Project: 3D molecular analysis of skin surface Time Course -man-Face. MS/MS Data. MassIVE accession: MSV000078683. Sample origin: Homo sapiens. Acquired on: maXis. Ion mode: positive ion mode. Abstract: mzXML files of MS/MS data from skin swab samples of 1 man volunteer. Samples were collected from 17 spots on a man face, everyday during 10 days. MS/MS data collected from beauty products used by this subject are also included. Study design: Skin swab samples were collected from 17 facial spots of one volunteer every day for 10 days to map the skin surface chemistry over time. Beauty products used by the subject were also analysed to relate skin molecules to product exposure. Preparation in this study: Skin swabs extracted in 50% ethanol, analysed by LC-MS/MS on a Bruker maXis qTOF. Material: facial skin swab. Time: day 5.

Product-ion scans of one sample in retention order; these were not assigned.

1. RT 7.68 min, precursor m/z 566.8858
199.0620	0.36
202.9305	0.25
215.2671	0.28
226.9505	0.74
235.1270	0.54
285.2403	0.24
292.7514	0.28
295.9475	0.24
348.3297	0.20
362.9315	0.64
430.9089	1.00
432.9198	0.33
434.1298	0.16
516.3195	0.24
532.3612	0.27
563.3748	0.31
564.3389	0.29
564.4949	0.48

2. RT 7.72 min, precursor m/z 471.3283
194.1006	0.19
217.9592	0.25
219.1685	0.22
226.9383	0.22
263.1184	0.21
264.9230	0.26
270.9874	0.30
311.2924	0.19
336.9171	0.20
357.1401	0.22
361.9443	0.27
365.1357	0.29
402.3308	0.19
451.2608	0.33
459.8203	0.34
469.2790	0.24
469.3221	0.22
471.3304	1.00

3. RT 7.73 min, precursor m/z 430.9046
138.9890	0.19
158.9589	0.19
226.9502	1.00
227.9589	0.17
294.9390	0.31
308.0946	0.03
362.9256	0.12
389.2096	0.15
428.3049	0.21
429.2505	0.21
429.3221	0.50

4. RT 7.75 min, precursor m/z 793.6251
150.0944	0.10
178.1252	0.12
221.1743	0.23
222.1812	0.18
226.9532	0.17
236.1555	0.19
245.7302	0.20
250.1764	0.11
266.1707	0.21
296.1735	0.11
339.0799	0.10
363.3055	0.13
407.2990	0.15
408.2245	0.13
408.3096	1.00
409.3087	0.13
410.3039	0.10
410.3320	0.13

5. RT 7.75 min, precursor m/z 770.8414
121.1031	0.34
137.0971	0.30
158.9632	1.00
181.1502	0.33
226.9524	0.75
298.9166	0.30
304.1490	0.31
320.8812	0.30
342.8464	0.30
381.1707	0.29
424.8946	0.30
430.9203	0.60
498.9039	0.34
565.0862	0.37
566.8839	0.37
630.2775	0.27
634.8828	0.57
744.5516	0.30

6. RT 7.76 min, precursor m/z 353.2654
84.8679	0.06
97.1012	0.54
180.0696	0.05
216.9114	0.40
217.0814	0.45
243.9706	0.42
288.9160	0.35
296.2797	0.22
313.0152	0.31
313.3005	0.32
331.3069	1.00
351.2032	0.37
353.2689	0.45

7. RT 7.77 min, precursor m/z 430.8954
82.0540	0.17
158.9554	0.12
216.9199	0.23
226.9139	0.08
226.9508	1.00
228.9542	0.17
294.9414	0.27
362.9326	0.13
390.1479	0.18
428.3058	0.23
429.1590	0.38
429.3034	0.17

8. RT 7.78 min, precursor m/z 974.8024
158.9605	0.25
226.9503	1.00
238.1363	0.26
278.8891	0.25
288.9190	0.21
294.9345	0.20
296.9066	0.19
301.2089	0.25
338.2330	0.22
362.3110	0.24
408.3446	0.23
626.8387	0.21
641.1459	0.27
704.8736	0.24
770.8405	0.18
797.0422	0.25
824.8813	0.18
835.8010	0.28

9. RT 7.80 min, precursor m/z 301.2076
136.1015	0.12
257.2562	1.00
299.1884	0.48

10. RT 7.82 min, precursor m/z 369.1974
187.0617	0.25
215.1797	0.22
283.0934	0.15
301.1681	0.19
301.2073	1.00
302.2130	0.24
302.2398	0.33

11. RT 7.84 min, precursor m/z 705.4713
158.9607	0.22
180.7835	0.21
226.9533	0.22
252.8731	0.14
294.9385	0.18
298.9305	0.19
362.9295	0.20
430.9119	0.33
483.2210	0.15
498.8863	0.18
500.8842	0.15
566.8723	0.14
571.1444	0.14
574.1735	0.22
638.9064	0.14
641.1470	0.15
650.4330	0.24
705.4730	1.00

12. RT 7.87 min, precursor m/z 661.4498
184.8955	0.11
187.9472	0.13
226.9412	0.12
256.9881	0.10
277.1371	0.13
277.1603	0.10
277.1869	0.12
337.1105	0.10
432.2160	0.08
456.8288	0.09
479.1909	0.10
539.0591	0.09
545.4269	0.07
579.8096	0.12
613.7975	0.12
658.5487	0.14
658.8756	0.10
661.4438	1.00
